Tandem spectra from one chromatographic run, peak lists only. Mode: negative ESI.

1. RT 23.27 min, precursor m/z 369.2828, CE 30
strong (>30%): 59.0139 61.9882 99.0093 369.2835
medium (5-30%): 155.9269 358.9148

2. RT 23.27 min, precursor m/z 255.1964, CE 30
strong (>30%): 255.2328

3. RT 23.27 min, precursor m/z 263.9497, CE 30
strong (>30%): 53.8179 73.6091

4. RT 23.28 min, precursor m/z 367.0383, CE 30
strong (>30%): 121.0293 203.0326
medium (5-30%): 59.0139 141.0168 284.2678 285.2707 308.9698
weak (<5%): 61.9885 121.9442 148.9528 283.2651 324.9652

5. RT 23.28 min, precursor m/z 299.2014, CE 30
strong (>30%): 59.0138 217.0026 299.2021
medium (5-30%): 53.9257 71.0106 192.9783

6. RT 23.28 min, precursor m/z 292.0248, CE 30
strong (>30%): 59.0139 61.9882 193.1606 248.2035

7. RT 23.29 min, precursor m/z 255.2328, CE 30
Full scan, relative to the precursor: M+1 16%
strong (>30%): 255.2329
weak (<5%): 255.1618 255.2886 255.3031

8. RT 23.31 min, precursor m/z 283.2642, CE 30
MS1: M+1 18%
strong (>30%): 283.2642
weak (<5%): 283.1826 283.1983 283.3302 283.3463

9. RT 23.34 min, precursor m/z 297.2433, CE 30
strong (>30%): 121.0298 297.2442

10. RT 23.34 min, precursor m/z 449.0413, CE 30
strong (>30%): 121.0289 141.0171 203.0334
medium (5-30%): 225.7994

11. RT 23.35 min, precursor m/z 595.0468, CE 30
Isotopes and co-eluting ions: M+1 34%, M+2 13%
strong (>30%): 100.9335 158.9753
medium (5-30%): 146.9657 200.8602 239.8713

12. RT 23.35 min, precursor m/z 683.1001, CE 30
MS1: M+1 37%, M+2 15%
strong (>30%): 82.7638 99.2991 107.3801 212.3703 251.1101 381.0536 452.3412

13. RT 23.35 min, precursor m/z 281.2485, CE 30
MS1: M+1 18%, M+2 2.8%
strong (>30%): 281.2487
weak (<5%): 116.9724

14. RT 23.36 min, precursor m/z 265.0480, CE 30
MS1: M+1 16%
strong (>30%): 121.0294
medium (5-30%): 58.1970 61.4459 117.3895

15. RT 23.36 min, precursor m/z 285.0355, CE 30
strong (>30%): 121.0295
medium (5-30%): 59.0138 91.8870 203.0330

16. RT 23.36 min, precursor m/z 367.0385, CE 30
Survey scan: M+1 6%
strong (>30%): 121.0295 203.0332
medium (5-30%): 59.0142 103.9679 141.0171 284.2670 286.3008 312.1726

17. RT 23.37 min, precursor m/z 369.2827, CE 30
strong (>30%): 146.9656 369.2839
medium (5-30%): 59.0139 61.9880 99.0087 114.9668 178.8019 180.2283 227.9742

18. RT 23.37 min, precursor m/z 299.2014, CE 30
strong (>30%): 59.0138 217.0038 299.2007
medium (5-30%): 78.8757 216.0813 239.1586 282.9585

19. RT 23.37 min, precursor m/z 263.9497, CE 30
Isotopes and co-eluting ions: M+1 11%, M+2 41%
strong (>30%): 75.6464 148.1978 188.3031

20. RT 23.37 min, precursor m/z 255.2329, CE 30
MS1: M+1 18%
strong (>30%): 255.2328
weak (<5%): 255.1619 255.2883 255.3029

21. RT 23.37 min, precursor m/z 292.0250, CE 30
strong (>30%): 59.0139 61.9884 193.1607 248.2032
medium (5-30%): 110.1062 136.1784

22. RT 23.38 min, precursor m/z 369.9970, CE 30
strong (>30%): 59.0138 61.9884 141.0170 206.0086 275.1964 287.9950 347.3656
medium (5-30%): 61.9327 176.0500

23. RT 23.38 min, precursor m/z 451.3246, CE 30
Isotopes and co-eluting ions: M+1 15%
strong (>30%): 121.0295
medium (5-30%): 54.1347 56.9318 58.4594 61.9884

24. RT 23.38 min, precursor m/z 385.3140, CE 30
strong (>30%): 100.9337 103.0192 158.9768 322.3137 369.2842

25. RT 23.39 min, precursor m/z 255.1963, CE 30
strong (>30%): 255.2329
weak (<5%): 255.1626 255.2875 255.3034

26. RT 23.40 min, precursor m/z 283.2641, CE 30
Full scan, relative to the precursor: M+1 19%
strong (>30%): 283.2642
weak (<5%): 283.3292 283.3465

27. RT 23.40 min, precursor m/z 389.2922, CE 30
strong (>30%): 59.0138

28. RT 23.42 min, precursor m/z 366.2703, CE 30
strong (>30%): 121.0294 203.0322 284.2687
medium (5-30%): 119.9465 242.8446 268.9754 333.8880

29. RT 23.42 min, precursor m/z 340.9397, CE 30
strong (>30%): 100.9335 158.9757 222.8410
medium (5-30%): 87.0076

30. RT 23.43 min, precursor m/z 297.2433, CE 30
strong (>30%): 121.0295 297.2438

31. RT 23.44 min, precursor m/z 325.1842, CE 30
strong (>30%): 325.1845
medium (5-30%): 61.9170 63.9619 83.0666

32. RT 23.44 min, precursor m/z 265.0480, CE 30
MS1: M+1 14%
strong (>30%): 121.0294
medium (5-30%): 57.8641 62.2605 72.0505 85.1329 119.4518

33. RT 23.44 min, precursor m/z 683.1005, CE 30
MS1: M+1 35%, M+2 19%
strong (>30%): 76.1955 98.2778 99.9254 656.1991

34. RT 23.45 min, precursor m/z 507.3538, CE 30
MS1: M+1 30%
strong (>30%): 59.0139
medium (5-30%): 118.0841 149.1265 353.7402

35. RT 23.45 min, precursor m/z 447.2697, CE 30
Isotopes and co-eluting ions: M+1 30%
strong (>30%): 275.8010 283.2654 365.2682 405.2815

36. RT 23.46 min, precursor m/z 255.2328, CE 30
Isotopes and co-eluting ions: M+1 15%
strong (>30%): 255.2329
weak (<5%): 255.1619 255.3035

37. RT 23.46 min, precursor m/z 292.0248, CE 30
strong (>30%): 59.0139 61.9882 154.9982 193.1583 248.2024

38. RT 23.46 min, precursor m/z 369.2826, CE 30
strong (>30%): 59.0139 99.0084 141.0168 369.2860
medium (5-30%): 96.9475 146.9666 299.9744

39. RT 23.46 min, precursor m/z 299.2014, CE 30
strong (>30%): 59.0139 299.2011
medium (5-30%): 84.0404 217.0038

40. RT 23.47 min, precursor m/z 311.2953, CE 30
strong (>30%): 223.2072 311.2976
medium (5-30%): 267.1953

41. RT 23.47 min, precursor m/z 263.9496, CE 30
strong (>30%): 72.5012 82.0623 82.4522 86.2939 151.5142 180.9660

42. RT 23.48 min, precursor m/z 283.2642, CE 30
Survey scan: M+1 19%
strong (>30%): 283.2642
weak (<5%): 283.1827 283.3297 283.3462

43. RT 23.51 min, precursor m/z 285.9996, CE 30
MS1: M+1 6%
strong (>30%): 59.0138
medium (5-30%): 95.8606 210.1137 225.9801

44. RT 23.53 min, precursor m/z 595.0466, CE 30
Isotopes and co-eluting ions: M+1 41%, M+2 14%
strong (>30%): 158.9753
medium (5-30%): 100.9336 138.1201 200.8597

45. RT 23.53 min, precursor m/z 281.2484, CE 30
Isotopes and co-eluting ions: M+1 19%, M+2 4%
strong (>30%): 281.2486
weak (<5%): 116.9723

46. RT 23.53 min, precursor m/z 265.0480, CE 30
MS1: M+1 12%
strong (>30%): 121.0293
medium (5-30%): 52.2037 93.2224 95.7573 126.3444 161.4434

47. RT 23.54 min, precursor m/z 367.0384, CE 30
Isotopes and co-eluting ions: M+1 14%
strong (>30%): 121.0292 203.0334
medium (5-30%): 59.0137 284.2670

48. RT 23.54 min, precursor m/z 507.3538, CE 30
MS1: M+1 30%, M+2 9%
strong (>30%): 59.0139 64.3550 98.3203 107.4790 130.2889

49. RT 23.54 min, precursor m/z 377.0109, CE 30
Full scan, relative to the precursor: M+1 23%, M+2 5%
strong (>30%): 80.0932 100.5729 100.9333 126.2263 158.9765 176.6771

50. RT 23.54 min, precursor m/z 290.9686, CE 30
strong (>30%): 61.9882
medium (5-30%): 59.0141 127.0008 141.0172

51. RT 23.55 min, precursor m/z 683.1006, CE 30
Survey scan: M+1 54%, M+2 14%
strong (>30%): 74.2539 80.0031 82.9333 101.1957 180.2609

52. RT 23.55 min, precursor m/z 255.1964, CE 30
strong (>30%): 255.2328
weak (<5%): 255.1231 255.1623 255.2030

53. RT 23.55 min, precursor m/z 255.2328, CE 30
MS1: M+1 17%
strong (>30%): 255.2329
weak (<5%): 255.1621 255.3035

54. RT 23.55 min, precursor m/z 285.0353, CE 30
strong (>30%): 121.0293
medium (5-30%): 59.0137 141.0166 203.0325

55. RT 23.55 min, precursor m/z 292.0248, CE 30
strong (>30%): 59.0139 61.9882 206.5571 248.2025
medium (5-30%): 83.2121

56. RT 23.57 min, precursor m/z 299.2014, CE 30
strong (>30%): 59.0137 217.0037 299.2020
medium (5-30%): 116.8630

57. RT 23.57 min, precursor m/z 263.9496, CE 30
strong (>30%): 108.3675 116.6607 125.6074 157.8975

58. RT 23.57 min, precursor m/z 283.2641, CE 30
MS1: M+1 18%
strong (>30%): 283.2642
weak (<5%): 283.3466

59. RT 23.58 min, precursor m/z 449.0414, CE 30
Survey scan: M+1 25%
strong (>30%): 121.0294 141.0170 203.0333
medium (5-30%): 125.0420

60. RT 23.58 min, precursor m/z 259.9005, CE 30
strong (>30%): 201.8594
medium (5-30%): 132.0359 178.8817

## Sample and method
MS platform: Thermo Orbitrap ID-X Tribrid
Run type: pooled QC
Method: negative mode lipidomics, C18
Sample: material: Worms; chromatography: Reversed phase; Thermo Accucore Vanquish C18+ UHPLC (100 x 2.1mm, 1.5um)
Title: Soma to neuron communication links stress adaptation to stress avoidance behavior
